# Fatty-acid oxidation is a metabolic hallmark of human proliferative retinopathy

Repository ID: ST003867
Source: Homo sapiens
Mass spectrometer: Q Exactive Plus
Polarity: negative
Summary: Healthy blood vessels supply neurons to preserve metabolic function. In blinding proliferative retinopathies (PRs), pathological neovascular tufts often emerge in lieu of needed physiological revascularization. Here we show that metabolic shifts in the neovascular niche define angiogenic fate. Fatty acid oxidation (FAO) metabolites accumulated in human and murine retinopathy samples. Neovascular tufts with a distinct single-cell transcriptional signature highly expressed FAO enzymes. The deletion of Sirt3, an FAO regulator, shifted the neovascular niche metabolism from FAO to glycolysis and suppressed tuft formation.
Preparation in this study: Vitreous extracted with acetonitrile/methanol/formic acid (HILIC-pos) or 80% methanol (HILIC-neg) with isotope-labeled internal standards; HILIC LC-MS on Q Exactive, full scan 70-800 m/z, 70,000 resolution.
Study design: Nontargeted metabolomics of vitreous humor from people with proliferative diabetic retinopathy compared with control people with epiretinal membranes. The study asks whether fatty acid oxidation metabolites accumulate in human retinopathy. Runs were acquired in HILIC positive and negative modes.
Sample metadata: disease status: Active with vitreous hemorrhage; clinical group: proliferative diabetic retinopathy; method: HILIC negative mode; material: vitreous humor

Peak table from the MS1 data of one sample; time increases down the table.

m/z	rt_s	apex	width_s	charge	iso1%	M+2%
619.023	218	2.1e5	3	-	-	-
254.961	218	2.0e5	2	-	-	-
535.328	218	1.5e5	1	-	-	-
165.092	218	2.4e5	1	-	-	-
331.000	218	2.2e5	2	-	-	-
214.079	218	1.9e5	4	-	-	-
179.056	218	1.9e5	6	-	-	-
599.381	218	1.8e5	5	-	-	-
225.080	218	3.5e5	22	-	-	-
374.014	218	1.4e5	2	-	-	-
264.016	218	1.8e5	2	-	-	-
292.011	219	1.6e5	2	-	-	-
383.233	219	1.6e5	2	-	-	-
543.354	219	1.5e5	3	-	-	-
188.018	219	3.6e5	6	-	-	-
143.024	219	3.0e5	49	-	-	-
178.087	219	1.7e5	4	-	-	-
243.085	220	2.7e5	2	-	-	-
523.037	220	2.7e5	10	-	-	-
567.028	220	2.6e5	2	-	-	-
267.090	220	1.8e5	3	-	-	-
115.076	220	1.4e5	3	-	-	-
101.061	220	3.5e5	8	-	-	-
283.265	220	2.2e5	2	-	-	-
188.057	220	1.4e5	5	-	-	-
605.041	220	1.2e5	4	-	-	-
554.371	221	2.5e5	2	-	-	-
553.037	221	1.9e5	4	-	-	-
157.012	221	1.7e5	3	-	-	-
463.013	221	3.2e5	20	-	-	-
731.036	221	2.0e5	1	-	-	-
649.032	221	1.8e5	2	-	-	-
233.010	221	1.7e5	4	-	-	-
140.965	221	3.5e5	12	-	-	-
129.019	221	1.6e5	4	-	-	-
142.023	222	5.6e5	13	-	-	-
133.051	222	1.4e6	10	-	-	-
151.007	222	3.2e5	6	-	-	-
212.067	222	2.6e5	5	-	-	-
399.024	222	2.2e5	1	-	-	-
128.005	222	2.4e5	13	-	-	-
235.017	222	1.6e5	1	-	-	-
246.981	223	2.5e5	9	-	-	-
119.035	223	1.6e5	3	-	-	-
431.281	223	1.5e5	3	-	-	-
143.033	223	1.3e5	7	-	-	-
195.051	223	2.0e5	3	-	-	-
220.065	223	1.4e5	5	-	-	-
339.050	223	1.3e5	16	-	-	-
515.300	223	1.3e5	4	-	-	-
428.023	223	2.8e5	3	-	-	-
545.015	223	2.0e5	4	-	-	-
451.307	223	1.5e5	2	-	-	-
157.012	223	1.5e5	3	-	-	-
510.296	223	1.4e5	8	-	-	-
627.021	223	1.4e5	5	-	-	-
141.032	223	2.2e5	6	-	-	-
212.086	224	3.5e5	20	-	-	-
242.176	224	2.9e5	4	-	-	-
450.295	224	2.2e5	1	-	-	-
729.362	224	1.6e5	3	-	-	-
334.144	224	1.3e5	12	-	-	-
124.991	224	1.0e6	8	-	-	-
212.065	224	3.9e5	6	-	-	-
656.998	224	2.9e5	3	-	-	-
414.254	224	2.4e5	2	-	-	-
187.047	224	1.5e5	6	-	-	-
605.041	224	1.5e5	2	-	-	-
98.025	224	1.4e5	3	-	-	-
134.054	224	1.3e5	3	-	-	-
410.988	224	4.0e5	18	-	-	-
691.388	224	2.0e5	3	1	29	-
157.032	224	1.4e5	7	-	-	-
141.041	224	2.4e5	2	-	-	-
205.160	224	1.4e5	3	-	-	-
141.036	224	1.3e5	2	-	-	-
510.025	225	2.0e5	2	-	-	-
165.056	225	1.7e5	4	-	-	-
492.286	225	3.7e5	6	-	-	-
218.007	225	1.9e5	1	-	-	-
270.102	225	1.4e5	3	-	-	-
299.006	225	6.5e5	24	-	-	-
183.064	225	1.4e5	6	-	-	-
709.354	225	1.4e5	2	-	-	-
317.021	226	2.2e5	11	-	-	-
673.030	226	1.8e5	1	-	-	-
306.149	226	1.3e5	3	-	-	-
195.051	226	2.9e5	3	-	-	-
139.038	226	2.7e5	5	-	-	-
617.349	226	2.0e5	5	-	-	-
551.359	226	1.9e5	2	-	-	-
538.346	226	1.3e5	2	-	-	-
255.108	226	8.9e5	7	-	-	-
186.047	226	6.6e5	13	-	-	-
349.050	226	5.7e5	12	-	-	-
449.292	226	5.2e5	17	1	29	-
192.070	226	5.2e5	43	-	-	-
468.286	226	5.1e5	23	-	-	-
425.292	226	4.7e5	25	-	-	-
431.053	226	4.4e5	9	-	-	-
